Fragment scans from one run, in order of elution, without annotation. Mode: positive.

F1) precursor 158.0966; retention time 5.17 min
51.9086 5
90.9767 52
117.9594 9
158.0965 100

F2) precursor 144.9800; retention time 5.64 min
62.9295 20
103.9556 10
121.9662 100
144.9821 4

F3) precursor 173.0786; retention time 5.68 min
118.9671 6
132.0810 10
135.1253 5
173.0787 100

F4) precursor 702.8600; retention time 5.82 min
90.9767 49
158.9643 61
226.9516 100
362.9269 13

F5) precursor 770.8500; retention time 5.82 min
90.9767 47
158.9643 58
226.9515 100
362.9273 12

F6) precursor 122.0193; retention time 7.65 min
60.9871 4
62.9294 6
72.9374 11
78.9973 5
79.0180 1
80.9302 2
80.9451 1
84.9598 5
90.9478 4
97.0077 19
99.0033 5
104.0083 4
107.0730 1
108.9585 1
113.9635 1
116.9662 3
122.0193 100

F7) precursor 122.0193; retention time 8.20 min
60.9868 3
62.9295 5
72.9374 6
78.9971 5
80.9452 2
84.9596 4
90.9478 4
97.0077 20
99.0033 6
104.0088 3
116.9660 3
120.0238 1
122.0192 100

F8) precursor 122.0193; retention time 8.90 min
60.9869 3
62.9294 2
72.9375 5
78.9972 7
80.9455 1
84.9599 5
90.9478 1
97.0076 22
99.0032 4
104.0086 3
107.0732 1
116.9662 3
122.0192 100

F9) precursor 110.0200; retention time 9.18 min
69.9343 8
72.9374 8
77.9988 12
87.0041 100
88.0044 7
96.0093 8

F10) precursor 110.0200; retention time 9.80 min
69.9343 5
77.9991 13
87.0042 100
88.0043 5
96.0096 11

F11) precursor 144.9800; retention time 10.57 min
62.9295 21
103.9556 12
121.9662 100

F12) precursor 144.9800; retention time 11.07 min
62.9295 17
103.9555 11
121.9662 100

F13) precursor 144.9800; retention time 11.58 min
62.9295 17
103.9557 12
121.9662 100

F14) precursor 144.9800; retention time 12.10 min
62.9295 18
103.9555 11
121.9661 100

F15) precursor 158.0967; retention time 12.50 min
90.9766 16
117.9600 6
158.0965 100

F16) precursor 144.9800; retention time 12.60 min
62.9295 19
103.9556 11
121.9662 100

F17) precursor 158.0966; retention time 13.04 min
70.1824 3
74.3885 4
87.6828 3
90.9766 30
93.5341 3
101.6827 3
117.2410 3
119.2174 4
158.0965 100

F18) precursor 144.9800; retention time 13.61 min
62.9295 20
103.9556 12
121.9662 100

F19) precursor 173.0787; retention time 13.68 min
79.0106 4
117.1579 4
118.9675 5
173.0783 100

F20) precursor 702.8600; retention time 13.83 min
90.9767 42
158.9641 52
226.9517 100
362.9268 13

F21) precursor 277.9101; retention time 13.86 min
64.9777 9
66.0850 4
90.9767 100

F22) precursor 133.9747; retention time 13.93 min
57.9352 5
59.9307 50
60.9310 6
61.9283 14
63.9278 14
64.9277 31
74.9378 22
89.0020 29
90.0008 100
91.0006 32
92.9039 31
92.9481 8
98.0073 14
99.0061 40
100.0058 14
101.0112 16
115.9641 20
116.9720 10
117.9595 8
118.9675 53
119.9571 19
119.9681 8
120.9650 17
121.9568 5
122.9645 15
123.9643 24
133.9743 5

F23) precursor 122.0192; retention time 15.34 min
60.9869 2
62.9295 8
72.9374 16
78.9972 5
80.9450 1
84.9598 4
90.9477 6
97.0076 21
99.0033 4
103.9556 1
104.0086 3
107.0724 1
113.9634 2
116.9661 3
120.0235 1
122.0192 100

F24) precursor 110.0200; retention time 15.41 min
69.9342 7
72.9374 7
77.9989 15
87.0041 100
88.0044 6
96.0092 10

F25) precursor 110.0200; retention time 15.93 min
69.9344 7
72.9373 8
77.9990 14
87.0041 100
88.0042 8
96.0092 12
97.0095 4

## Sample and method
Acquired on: Q Exactive
Method: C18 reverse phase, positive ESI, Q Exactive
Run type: blank
Study: ABX 3D Mouse Plates 17-21
Repository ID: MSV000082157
